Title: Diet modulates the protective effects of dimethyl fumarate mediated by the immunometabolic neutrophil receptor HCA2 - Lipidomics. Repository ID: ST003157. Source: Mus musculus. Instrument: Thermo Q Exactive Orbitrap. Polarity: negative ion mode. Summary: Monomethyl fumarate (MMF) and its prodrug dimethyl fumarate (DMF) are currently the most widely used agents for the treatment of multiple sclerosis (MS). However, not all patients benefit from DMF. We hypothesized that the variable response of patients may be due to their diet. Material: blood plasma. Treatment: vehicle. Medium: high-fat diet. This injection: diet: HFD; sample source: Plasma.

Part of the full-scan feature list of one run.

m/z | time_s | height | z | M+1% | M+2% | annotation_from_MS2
1676.108 | 530 | 4.9e6 | 1 | 97 | 52 |
772.514 | 530 | 2.6e6 | 1 | 44 | - |
870.586 | 530 | 2.0e6 | 1 | 54 | 15 |
2457.655 | 530 | 1.8e6 | 1 | 153 | 109 |
816.532 | 530 | 1.4e6 | 1 | 62 | 46 |
767.486 | 530 | 1.2e6 | 1 | 56 | - | C42H72O10P-
740.547 | 534 | 3.8e7 | 1 | 40 | - |
1634.135 | 534 | 1.8e7 | 1 | 103 | 59 |
2416.690 | 534 | 5.0e6 | 1 | 85 | 39 |
739.541 | 534 | 2.3e6 | - | - | - |
852.576 | 538 | 1.7e8 | 1 | 52 | 16 | PC 38:5, C46H82NO8P [M+HCOO]-
792.556 | 538 | 1.5e7 | 1 | 50 | 14 |
1660.151 | 538 | 5.3e6 | 1 | 104 | 59 |
920.564 | 538 | 3.4e6 | 1 | 54 | - |
698.558 | 538 | 3.1e6 | 1 | 46 | - | C40H76NO8-
2442.707 | 538 | 2.0e6 | - | - | - |
866.590 | 538 | 1.7e6 | 1 | 60 | - | C48H85NO10P-
805.524 | 538 | 1.1e6 | - | - | - |
2365.671 | 538 | 1.0e6 | 1 | 123 | - |
788.523 | 538 | 9.7e5 | 1 | 59 | - |
1611.134 | 540 | 1.7e7 | - | - | - |
1584.120 | 540 | 1.5e7 | 1 | 103 | - |
2367.683 | 540 | 4.3e6 | 1 | 139 | 97 |
2341.673 | 540 | 3.3e6 | 1 | 149 | - |
1498.105 | 540 | 1.1e6 | - | - | - |
802.561 | 544 | 8.9e8 | 1 | 47 | 13 |
1560.121 | 544 | 1.4e8 | 1 | 96 | 48 |
742.539 | 544 | 1.3e8 | 1 | 46 | 11 |
2317.672 | 544 | 2.6e7 | 1 | 142 | 105 |
816.576 | 544 | 8.2e6 | 1 | 47 | 13 | PC 34:2, C42H80NO8P [M+CH3COO]-
870.548 | 544 | 7.0e6 | 1 | 50 | 13 |
1628.106 | 544 | 4.8e6 | 1 | 104 | 42 |
846.586 | 544 | 3.0e6 | 1 | 51 | 21 |
743.487 | 544 | 2.2e6 | 1 | 49 | - | C40H73O10P [M-H]-
1574.135 | 544 | 1.8e6 | 1 | 96 | 43 |
2385.660 | 544 | 1.7e6 | 1 | 139 | 92 |
257.637 | 544 | 1.5e6 | - | - | - |
257.748 | 544 | 1.1e6 | - | - | - |
749.582 | 546 | 1.2e6 | 1 | 40 | - | SM 34:0;O2, C39H81N2O6P [M+HCOO]-
792.529 | 546 | 1.1e6 | - | - | - |
257.525 | 546 | 9.6e5 | - | - | - |
1586.135 | 550 | 3.2e7 | 1 | 89 | 49 |
2343.684 | 550 | 6.6e6 | 1 | 152 | - |
798.530 | 550 | 4.1e6 | 1 | 50 | - |
909.550 | 550 | 2.5e6 | - | - | - | PI 40:6, C49H83O13P [M-H]-
559.473 | 550 | 1.2e6 | - | - | - |
859.534 | 550 | 8.3e5 | - | - | - | PI 36:3, C45H81O13P [M-H]-
768.555 | 554 | 2.5e7 | 1 | 46 | 11 | C43H80NO8P [M-H]-
738.508 | 554 | 2.2e7 | 1 | 49 | 11 | PE 36:4, C41H74NO8P [M-H]-
822.529 | 554 | 6.0e6 | 1 | 45 | 15 |
2370.705 | 554 | 5.1e6 | 1 | 69 | 38 |
828.495 | 554 | 1.5e6 | - | - | - |
828.511 | 554 | 9.6e5 | - | - | - |
1496.068 | 554 | 9.2e5 | 1 | 104 | 40 |
2411.673 | 554 | 9.1e5 | 1 | 145 | 103 |
828.576 | 558 | 2.2e8 | 1 | 50 | 14 |
1612.149 | 558 | 1.1e7 | 1 | 94 | 48 |
1654.124 | 558 | 3.0e6 | 1 | 92 | 49 |
842.591 | 558 | 2.2e6 | 1 | 51 | 17 |
2395.714 | 558 | 1.4e6 | 1 | 133 | 100 |
806.534 | 558 | 1.4e6 | 1 | 44 | - |
2437.686 | 558 | 9.7e5 | 1 | 143 | 98 |
896.564 | 561 | 5.9e6 | 1 | 45 | 15 |
835.534 | 561 | 2.4e6 | 1 | 56 | 17 | PI 34:1, C43H81O13P [M-H]-
1680.139 | 561 | 2.2e6 | 1 | 98 | 49 |
554.515 | 561 | 1.2e6 | 1 | 42 | - |
1522.084 | 561 | 1.0e6 | 1 | 103 | 56 |
600.521 | 561 | 9.6e5 | - | - | - |
1722.111 | 561 | 9.4e5 | 1 | 92 | 47 |
1548.099 | 561 | 8.5e5 | 1 | 106 | - |
764.524 | 564 | 1.2e7 | 1 | 50 | - |
780.519 | 564 | 4.4e6 | 1 | 51 | 13 |
964.551 | 564 | 1.5e6 | 1 | 47 | 15 |
938.536 | 564 | 1.1e6 | 1 | 39 | - |
832.511 | 564 | 9.3e5 | 1 | 52 | - |
864.576 | 564 | 8.5e5 | - | - | - | PC 39:6, C47H82NO8P [M+HCOO]-
761.583 | 564 | 8.2e5 | 1 | 48 | - |
1550.208 | 570 | 3.5e6 | 1 | 83 | 41 |
865.591 | 570 | 3.2e6 | 1 | 78 | 28 |
1581.180 | 570 | 2.5e6 | 1 | 84 | 45 |
1555.164 | 570 | 2.1e6 | 1 | 92 | 44 |
852.577 | 573 | 1.3e8 | 1 | 53 | 22 | PC 38:5, C46H82NO8P [M+HCOO]-
797.605 | 573 | 1.1e8 | 1 | 46 | 12 |
737.583 | 573 | 1.6e7 | 1 | 42 | 10 |
792.555 | 573 | 1.1e7 | 1 | 48 | 17 | C45H80NO8P [M-H]-
714.508 | 573 | 9.0e6 | 1 | 42 | 14 | PE 34:2, C39H74NO8P [M-H]-
796.599 | 573 | 7.5e6 | - | - | - |
1605.179 | 573 | 6.1e6 | 1 | 87 | 53 |
1660.152 | 573 | 3.2e6 | 1 | 116 | 81 |
920.564 | 573 | 3.1e6 | 1 | 58 | - |
1636.151 | 573 | 2.6e6 | 1 | 128 | - |
836.582 | 573 | 1.6e6 | 1 | 57 | - | C47H83NO9P-
2445.721 | 573 | 1.6e6 | 1 | 115 | 101 |
1673.163 | 573 | 1.3e6 | 1 | 105 | 64 |
736.576 | 573 | 1.2e6 | - | - | - |
811.619 | 573 | 1.1e6 | 1 | 49 | - |
885.550 | 577 | 3.9e8 | 1 | 52 | 16 |
1693.126 | 577 | 1.1e7 | 1 | 101 | 60 |
1772.104 | 577 | 1.0e7 | 1 | 104 | 69 |
1638.154 | 577 | 8.0e6 | 1 | 95 | 47 |
1669.126 | 577 | 5.3e6 | 1 | 100 | 51 |
790.562 | 577 | 2.8e6 | 1 | 46 | - |
2579.660 | 577 | 1.4e6 | 1 | 125 | 100 |
1706.144 | 577 | 1.3e6 | 1 | 91 | 44 |
1643.109 | 577 | 1.3e6 | 1 | 96 | - |
1761.112 | 577 | 1.2e6 | 1 | 101 | 64 |
2502.697 | 577 | 1.0e6 | 1 | 85 | 38 |
2476.690 | 577 | 8.7e5 | 1 | 101 | - |
2524.695 | 577 | 8.2e5 | 1 | 159 | - |
740.524 | 581 | 1.2e7 | 1 | 46 | - | PE 36:3, C41H76NO8P [M-H]-
953.537 | 581 | 7.1e6 | 1 | 53 | 17 |
746.514 | 581 | 7.0e6 | 1 | 50 | - |
1719.142 | 581 | 1.8e6 | 1 | 105 | 54 |
1794.087 | 581 | 1.5e6 | 1 | 125 | 63 |
878.592 | 585 | 2.4e7 | 1 | 53 | 17 | PC 40:6, C48H84NO8P [M+HCOO]-
810.566 | 585 | 1.1e7 | 1 | 49 | - |
818.575 | 585 | 1.8e6 | 1 | 49 | - |
756.519 | 585 | 1.6e6 | 1 | 40 | - |
750.545 | 585 | 1.4e6 | 1 | 46 | - |
1021.523 | 585 | 9.8e5 | 1 | 59 | - |
772.530 | 588 | 1.3e6 | 1 | 52 | - | C45H75NO7P-
946.579 | 588 | 1.2e6 | 1 | 55 | 20 |
861.551 | 591 | 8.3e7 | 1 | 50 | 15 |
840.577 | 591 | 1.3e7 | 1 | 53 | - | PC 37:4, C45H82NO8P [M+HCOO]-
851.630 | 591 | 5.1e6 | 1 | 51 | 16 |
780.556 | 591 | 1.3e6 | 1 | 46 | - |
1724.107 | 591 | 1.2e6 | 1 | 123 | 84 |
908.564 | 591 | 9.5e5 | 1 | 53 | - | C47H84NNaO12P-
1645.126 | 591 | 9.1e5 | 1 | 109 | - |
929.539 | 594 | 5.4e6 | 1 | 51 | 16 |
997.526 | 594 | 1.6e6 | 1 | 61 | 17 |
810.531 | 594 | 8.5e5 | 1 | 41 | - |
709.553 | 598 | 6.3e6 | 1 | 42 | 9 |
764.525 | 601 | 7.1e6 | 1 | 45 | 14 | PE 38:5, C43H76NO8P [M-H]-
904.609 | 601 | 1.2e6 | 1 | 58 | - | C50H86NO8P [M+HCOO]-
832.513 | 601 | 9.5e5 | 1 | 48 | 14 |
786.567 | 604 | 6.1e6 | 1 | 49 | - |
726.546 | 604 | 1.0e6 | 1 | 42 | - | C41H78NO7P [M-H]-
812.583 | 607 | 2.2e7 | 1 | 49 | 14 |
752.561 | 607 | 2.8e6 | 1 | 48 | 15 |
790.540 | 607 | 1.9e6 | 1 | 55 | - |
880.569 | 607 | 1.6e6 | 1 | 51 | 15 |
816.578 | 611 | 3.0e7 | 1 | 49 | 14 | PC 35:2, C43H82NO8P [M+HCOO]-
854.593 | 611 | 2.5e7 | 1 | 51 | 16 | PC 38:4, C46H84NO8P [M+HCOO]-
838.598 | 611 | 1.8e7 | 1 | 52 | 14 |
722.514 | 611 | 1.7e7 | 1 | 45 | 11 | C41H74NO7P [M-H]-
756.556 | 611 | 3.5e6 | 1 | 45 | 10 | C42H80NO8P [M-H]-
842.592 | 611 | 3.1e6 | 1 | 51 | 14 | C46H85NO10P-
884.565 | 611 | 2.2e6 | - | - | - | C45H84NNaO12P-
790.502 | 611 | 1.7e6 | 1 | 51 | - |
906.584 | 611 | 1.5e6 | 1 | 50 | - |
952.552 | 611 | 1.0e6 | 1 | 50 | - |
806.536 | 611 | 8.9e5 | 1 | 49 | - |
473.400 | 614 | 2.7e7 | 1 | 35 | 6 |
922.581 | 614 | 2.3e6 | 1 | 59 | 20 | C48H86NNaO12P-
519.406 | 614 | 2.2e6 | - | - | - |
794.571 | 614 | 2.0e6 | 1 | 48 | 13 | C45H82NO8P [M-H]-
990.568 | 614 | 1.0e6 | 1 | 60 | 21 |
748.530 | 618 | 3.7e6 | 1 | 48 | - | C43H75NO7P-
878.593 | 621 | 5.7e7 | 1 | 56 | 22 | PC 40:6, C48H84NO8P [M+HCOO]-
946.580 | 621 | 5.4e6 | 1 | 52 | 23 |
819.575 | 621 | 2.0e6 | 1 | 32 | - |
1014.568 | 621 | 2.0e6 | 1 | 59 | 24 |
775.598 | 625 | 9.2e6 | 1 | 47 | 12 | SM 36:1;O2, C41H83N2O6P [M+HCOO]-
887.566 | 625 | 8.8e6 | 1 | 50 | 17 |
788.582 | 625 | 7.2e6 | 1 | 46 | 12 |
582.511 | 625 | 3.0e6 | - | - | - |
911.567 | 625 | 2.8e6 | 1 | 52 | 18 | PI 40:5, C49H85O13P [M-H]-
715.576 | 625 | 2.7e6 | 1 | 39 | - |
846.549 | 625 | 2.0e6 | 1 | 53 | - |
1612.150 | 625 | 1.5e6 | 1 | 92 | - |
773.535 | 625 | 1.3e6 | 1 | 58 | 24 | PG 36:2, C42H79O10P [M-H]-
728.561 | 625 | 1.2e6 | 1 | 39 | - |
536.505 | 625 | 1.1e6 | - | - | - |
800.546 | 625 | 8.7e5 | - | - | - |
778.562 | 627 | 4.2e7 | 1 | 46 | 12 |
718.540 | 627 | 7.2e6 | 1 | 43 | 11 |
1452.858 | 627 | 1.6e6 | 1 | 72 | 36 |
864.613 | 627 | 1.2e6 | 1 | 48 | - |
815.600 | 627 | 1.2e6 | - | - | - |
836.582 | 627 | 9.8e5 | 1 | 59 | - |
824.545 | 631 | 8.5e6 | 1 | 47 | - |
1538.136 | 631 | 3.9e6 | 1 | 87 | 40 |
1638.166 | 631 | 1.8e6 | 1 | 83 | - |
1606.122 | 631 | 1.0e6 | 1 | 91 | - |
804.577 | 635 | 3.7e8 | 1 | 48 | 14 |
744.556 | 635 | 5.2e7 | 1 | 45 | 12 |
1564.152 | 635 | 3.5e7 | 1 | 95 | 48 |
872.564 | 635 | 1.0e7 | 1 | 50 | 16 |
1632.138 | 635 | 6.4e6 | 1 | 92 | 47 |
2323.720 | 635 | 5.9e6 | 1 | 134 | - |
698.514 | 635 | 4.5e6 | 1 | 46 | 12 | C39H74NO7P [M-H]-
866.591 | 635 | 1.7e6 | 1 | 50 | - |
940.552 | 635 | 1.6e6 | 1 | 49 | 19 |
1426.842 | 635 | 1.4e6 | 1 | 66 | 33 |
1700.127 | 635 | 1.4e6 | 1 | 105 | - |
794.545 | 635 | 1.1e6 | - | - | - |
818.593 | 637 | 3.5e6 | 1 | 49 | 15 |
2326.730 | 637 | 3.0e6 | - | - | - |
2391.705 | 637 | 2.3e6 | 1 | 138 | 100 |
804.656 | 637 | 2.2e6 | 1 | 44 | - |
724.530 | 637 | 1.5e6 | 1 | 46 | - | C41H76NO7P [M-H]-
848.603 | 637 | 1.3e6 | 1 | 51 | - |
804.640 | 637 | 1.3e6 | 1 | 48 | - |
766.540 | 637 | 9.2e5 | 1 | 47 | - |
1590.167 | 641 | 6.6e6 | 1 | 91 | 51 |
898.580 | 641 | 1.9e6 | - | - | - | C46H86NNaO12P-
1658.155 | 641 | 1.7e6 | 1 | 108 | - |
899.569 | 641 | 1.3e6 | 1 | 56 | - |
2349.735 | 641 | 1.3e6 | 1 | 160 | - |
830.593 | 645 | 6.0e7 | 1 | 49 | 14 | PC 36:2, C44H84NO8P [M+HCOO]-
1614.167 | 645 | 1.7e7 | 1 | 95 | 53 |
1478.872 | 645 | 3.1e6 | 1 | 82 | 39 |
1682.156 | 645 | 2.4e6 | 1 | 88 | 54 |
2426.759 | 645 | 2.3e6 | - | - | - |
827.628 | 645 | 1.4e6 | 1 | 51 | - |
2373.734 | 645 | 1.2e6 | 1 | 119 | 106 |
2399.748 | 645 | 9.7e5 | 1 | 124 | - |
880.607 | 649 | 8.2e6 | 1 | 54 | 23 | PC 40:5, C48H86NO8P [M+HCOO]-
800.546 | 649 | 6.2e6 | 1 | 51 | - |
2423.750 | 649 | 2.8e6 | 1 | 133 | - |
2451.769 | 649 | 2.4e6 | - | - | - |
1690.199 | 649 | 1.8e6 | 1 | 87 | 55 |
790.542 | 649 | 1.3e6 | 1 | 45 | - | PE 40:6, C45H78NO8P [M-H]-
839.603 | 649 | 8.3e5 | 1 | 41 | - |
854.593 | 651 | 5.9e8 | 1 | 53 | 16 | PC 38:4, C46H84NO8P [M+HCOO]-
1664.185 | 651 | 6.5e7 | 1 | 104 | 59 |
794.571 | 651 | 5.4e7 | 1 | 50 | 14 | C45H81NO8P-
2473.764 | 651 | 9.9e6 | 1 | 158 | - |
868.607 | 651 | 6.0e6 | 1 | 55 | 19 | PC 38:4, C46H84NO8P [M+CH3COO]-
898.618 | 651 | 1.9e6 | 1 | 60 | 18 |
1610.137 | 651 | 8.6e5 | 1 | 68 | 68 |
922.580 | 654 | 1.2e7 | 1 | 51 | 18 | C48H86NNaO12P-
1732.171 | 654 | 6.0e6 | 1 | 115 | 61 |
2541.752 | 654 | 1.9e6 | 1 | 172 | - |
844.565 | 654 | 1.6e6 | 1 | 51 | 38 |
864.612 | 654 | 1.1e6 | 1 | 52 | - |
990.567 | 657 | 1.8e6 | 1 | 52 | 20 |
1800.157 | 657 | 1.3e6 | 1 | 106 | 64 |
833.555 | 657 | 8.9e5 | - | - | - |
1708.172 | 661 | 2.9e6 | 1 | 101 | 61 |
748.530 | 661 | 2.6e6 | 1 | 50 | - | C43H76NO7P [M-H]-
1452.856 | 661 | 1.5e6 | 1 | 77 | - |
913.581 | 661 | 1.4e6 | - | - | - | PI 40:4, C49H87O13P [M-H]-
2494.754 | 661 | 1.0e6 | 1 | 81 | - |
1640.183 | 664 | 1.2e7 | 1 | 103 | 83 |
2426.767 | 664 | 4.5e6 | 1 | 105 | 70 |
887.565 | 664 | 2.8e6 | 1 | 50 | - | PI 38:3, C47H85O13P [M-H]-
853.644 | 664 | 2.0e6 | - | - | - |
1590.170 | 664 | 1.0e6 | 1 | 108 | 69 |
830.511 | 667 | 6.1e6 | 1 | 44 | 11 |
830.527 | 667 | 3.3e6 | 1 | 57 | 19 |
874.617 | 667 | 3.1e6 | 1 | 52 | 19 |
716.523 | 667 | 2.2e6 | 1 | 43 | - | PE 34:1, C39H76NO8P [M-H]-
771.518 | 667 | 1.6e6 | 1 | 55 | 21 |
267.092 | 667 | 1.2e6 | - | - | - |
1615.960 | 667 | 9.7e5 | - | - | - |
830.593 | 669 | 9.3e8 | 1 | 51 | 14 | PC 36:2, C44H84NO8P [M+HCOO]-
1616.183 | 669 | 1.4e8 | 1 | 99 | 52 |
770.571 | 669 | 1.1e8 | 1 | 47 | 12 |
2401.766 | 669 | 2.6e7 | 1 | 145 | - |
844.607 | 669 | 9.3e6 | 1 | 54 | 15 | PC 36:2, C44H84NO8P [M+CH3COO]-
820.563 | 669 | 2.2e6 | 1 | 51 | 42 |
1630.198 | 669 | 1.6e6 | 1 | 109 | 64 |
266.980 | 669 | 1.5e6 | - | - | - |
266.869 | 669 | 1.0e6 | 3 | 62 | - |
976.526 | 669 | 8.3e5 | - | - | - |
1684.171 | 671 | 7.0e6 | 1 | 105 | 61 |
898.580 | 674 | 1.3e7 | 1 | 52 | 17 |
2469.750 | 674 | 2.8e6 | 1 | 135 | - |
742.539 | 674 | 2.5e6 | 1 | 44 | - |
766.540 | 680 | 3.0e7 | 1 | 48 | 13 |
1552.131 | 680 | 3.7e6 | 1 | 99 | 50 |
2537.736 | 680 | 8.3e5 | 1 | 140 | 105 |
1752.158 | 681 | 2.1e6 | 1 | 98 | 61 |
834.527 | 681 | 1.5e6 | 1 | 46 | 16 |
834.565 | 681 | 1.2e6 | 1 | 57 | 16 |
1621.113 | 681 | 1.0e6 | 1 | 55 | - |
863.565 | 684 | 5.0e6 | 1 | 50 | 14 | PI 36:1, C45H85O13P [M-H]-
1820.145 | 684 | 9.4e5 | 1 | 108 | 61 |
1466.872 | 684 | 8.4e5 | 1 | 86 | 46 |
808.552 | 687 | 5.1e6 | 1 | 51 | 13 |
966.567 | 687 | 3.6e6 | 1 | 47 | 15 |
1034.556 | 691 | 1.8e6 | 1 | 54 | 18 |
471.385 | 691 | 1.4e6 | - | - | - |
1102.542 | 691 | 9.3e5 | 1 | 61 | - |
810.528 | 697 | 3.5e6 | 1 | 45 | 13 |
840.613 | 697 | 3.1e6 | 1 | 52 | 14 |
868.606 | 697 | 1.3e6 | 1 | 56 | - | C47H86NO8P [M+HCOO]-
878.515 | 697 | 1.0e6 | 1 | 50 | 68 |
1528.132 | 697 | 9.0e5 | 1 | 85 | 50 |
742.540 | 700 | 3.5e7 | 1 | 45 | 12 |
1016.584 | 700 | 2.2e6 | 1 | 55 | 20 |
1578.147 | 700 | 2.0e6 | 1 | 96 | 52 |
866.629 | 700 | 2.0e6 | 1 | 55 | - |
1666.202 | 700 | 2.0e6 | 1 | 92 | 105 |
750.545 | 700 | 1.9e6 | 1 | 46 | 11 |
906.623 | 700 | 1.5e6 | 1 | 64 | - |
1440.858 | 700 | 1.1e6 | 1 | 83 | 39 |
880.609 | 703 | 9.8e7 | 1 | 54 | 17 |
948.596 | 703 | 7.5e6 | 1 | 58 | 19 |
820.588 | 703 | 7.0e6 | 1 | 51 | 15 |
818.593 | 703 | 4.2e6 | 1 | 47 | - |
1692.216 | 703 | 3.7e6 | 1 | 99 | 61 |
1716.217 | 703 | 2.9e6 | 1 | 115 | 68 |
1760.203 | 703 | 1.7e6 | 1 | 108 | 60 |
1784.204 | 703 | 1.2e6 | 1 | 125 | 71 |
894.623 | 703 | 1.1e6 | 1 | 54 | 15 |
1554.147 | 703 | 8.7e5 | 1 | 89 | 50 |
856.609 | 707 | 6.5e7 | 1 | 51 | 15 | PC 38:3, C46H86NO8P [M+HCOO]-
796.587 | 707 | 5.5e6 | 1 | 45 | 15 | C45H84NO8P [M-H]-
924.596 | 707 | 5.0e6 | 1 | 54 | 16 |
1828.190 | 707 | 9.0e5 | 1 | 111 | 59 |
774.546 | 710 | 7.6e6 | 1 | 54 | 17 |
784.552 | 710 | 1.6e6 | 1 | 44 | 13 |
842.534 | 710 | 8.8e5 | 1 | 40 | - |
1084.571 | 710 | 8.2e5 | 1 | 63 | 23 |
810.567 | 714 | 2.1e6 | 1 | 48 | 15 |
992.584 | 714 | 1.9e6 | 1 | 58 | 17 |
838.599 | 714 | 1.6e6 | 1 | 54 | - |
1060.572 | 714 | 1.1e6 | 1 | 53 | 17 |
764.583 | 717 | 3.3e6 | 1 | 43 | 12 |
790.599 | 720 | 6.9e6 | 1 | 47 | 13 |
730.578 | 720 | 9.9e5 | 1 | 42 | 11 |
868.610 | 723 | 4.5e6 | 1 | 57 | 19 | PC 39:4, C47H86NO8P [M+HCOO]-
792.558 | 730 | 2.3e6 | 1 | 50 | - | C45H80NO8P [M-H]-
700.532 | 733 | 1.1e6 | 1 | 45 | - | C39H76NO7P [M-H]-
768.558 | 733 | 8.2e5 | 1 | 45 | - | PE 38:3, C43H80NO8P [M-H]-
776.563 | 736 | 5.3e6 | 1 | 51 | 15 | C45H79NO7P-
844.551 | 736 | 1.0e6 | 1 | 49 | 15 |
786.567 | 739 | 1.0e6 | 1 | 55 | - |
750.546 | 745 | 2.2e7 | 1 | 48 | 12 | C43H78NO7P [M-H]-
1480.892 | 745 | 2.1e7 | 1 | 86 | 40 |
844.610 | 745 | 1.5e7 | 1 | 51 | 15 | PC 37:2, C45H86NO8P [M+HCOO]-
840.615 | 745 | 6.0e6 | 1 | 54 | 15 | C46H86NO7P [M+HCOO]-
818.534 | 745 | 3.6e6 | 1 | 46 | 12 |
1548.878 | 745 | 2.2e6 | 1 | 84 | 40 |
802.563 | 745 | 1.6e6 | 1 | 51 | - |
912.597 | 745 | 1.6e6 | 1 | 56 | - | C47H88NNaO12P-
784.588 | 745 | 1.3e6 | 1 | 48 | 9 |
886.521 | 745 | 1.2e6 | 1 | 46 | - |
980.585 | 745 | 8.5e5 | 1 | 51 | - |
882.625 | 748 | 1.5e7 | 1 | 54 | 17 |
950.613 | 748 | 1.8e6 | 1 | 58 | 19 |
1018.601 | 748 | 8.8e5 | 1 | 55 | 17 |
822.604 | 748 | 8.4e5 | 1 | 53 | 15 |
829.647 | 760 | 3.5e6 | 1 | 51 | 14 | SM 40:2;O2, C45H89N2O6P [M+HCOO]-
1590.850 | 760 | 9.7e5 | 1 | 92 | 41 |
1454.876 | 763 | 2.6e7 | 1 | 81 | 38 |
1522.863 | 763 | 2.9e6 | 1 | 85 | 35 |
874.581 | 763 | 1.9e6 | 1 | 54 | 15 |
942.569 | 763 | 1.0e6 | 1 | 47 | - |
806.594 | 766 | 1.9e7 | 1 | 48 | 13 |
803.630 | 766 | 2.6e6 | 1 | 48 | 12 | SM 38:1;O2, C43H87N2O6P [M+HCOO]-
746.572 | 766 | 2.5e6 | 1 | 42 | 13 |
816.614 | 766 | 2.5e6 | 1 | 51 | 15 | C44H86NO7P [M+HCOO]-
726.545 | 769 | 6.5e6 | 1 | 45 | 12 | C41H78NO7P [M-H]-
752.561 | 772 | 9.4e6 | 1 | 46 | 13 |
1594.197 | 772 | 1.0e6 | 1 | 90 | 50 |
820.549 | 772 | 9.1e5 | 1 | 50 | - |
832.609 | 776 | 1.4e8 | 1 | 50 | 15 |
772.587 | 776 | 1.4e7 | 1 | 48 | 13 | C43H84NO8P [M-H]-
900.596 | 776 | 1.0e7 | 1 | 55 | 16 |
1620.214 | 776 | 7.2e6 | 1 | 98 | 51 |
1688.202 | 776 | 3.6e6 | 1 | 107 | 53 |
1643.269 | 776 | 2.4e6 | 1 | 109 | 61 |
1756.189 | 776 | 1.9e6 | 1 | 99 | 59 |
846.622 | 776 | 1.4e6 | 1 | 50 | 16 | PC 36:1, C44H86NO8P [M+CH3COO]-
822.581 | 776 | 8.3e5 | 1 | 44 | 44 |
855.660 | 779 | 2.5e7 | 1 | 53 | 16 | SM 42:3;O2, C47H91N2O6P [M+HCOO]-
795.638 | 779 | 3.1e6 | 1 | 50 | 15 |
923.648 | 779 | 2.8e6 | 1 | 60 | 19 | C49H93N2NaO10P-
1711.255 | 779 | 1.3e6 | 1 | 106 | 56 |
1824.175 | 779 | 1.0e6 | 1 | 105 | 55 |
968.583 | 783 | 3.8e6 | 1 | 52 | 17 |
991.635 | 783 | 1.1e6 | 1 | 54 | 18 |
572.432 | 783 | 1.0e6 | 1 | 36 | - |
1036.571 | 785 | 2.2e6 | 1 | 53 | 18 |
1104.558 | 785 | 1.3e6 | 1 | 51 | 17 |
1480.891 | 791 | 1.6e6 | 1 | 80 | 54 |
728.562 | 794 | 5.3e6 | 1 | 48 | 11 |
796.550 | 794 | 1.0e6 | 1 | 45 | 11 |
829.647 | 796 | 7.5e6 | 1 | 54 | 15 | SM 40:2;O2, C45H89N2O6P [M+HCOO]-
776.562 | 796 | 3.6e6 | 1 | 49 | 14 | C45H80NO7P [M-H]-
882.625 | 796 | 2.4e6 | 1 | 54 | 21 |
897.635 | 796 | 1.5e6 | 1 | 53 | 14 | C47H91N2NaO10P-
769.625 | 796 | 1.2e6 | 1 | 44 | 12 |
800.629 | 796 | 1.2e6 | 1 | 45 | 13 |
744.558 | 803 | 4.3e6 | 1 | 47 | 12 |
812.546 | 803 | 9.0e5 | 1 | 51 | 12 |
852.661 | 810 | 2.9e6 | 1 | 56 | 16 | C49H90NO10-
806.655 | 810 | 1.3e6 | 1 | 55 | 14 | C48H89NO8 [M-H]-
858.627 | 821 | 7.2e6 | 1 | 53 | 16 | PC 38:2, C46H88NO8P [M+HCOO]-
926.615 | 821 | 1.3e6 | 1 | 51 | 17 | C48H90NNaO12P-
994.603 | 821 | 9.0e5 | 1 | 53 | 18 |
836.585 | 828 | 1.4e6 | 1 | 52 | - |
843.665 | 831 | 3.2e6 | 1 | 52 | 15 |
826.646 | 831 | 1.3e6 | 1 | 49 | 17 |
1468.895 | 833 | 9.4e6 | 1 | 83 | 39 |
1536.881 | 833 | 1.5e6 | 1 | 86 | 41 |
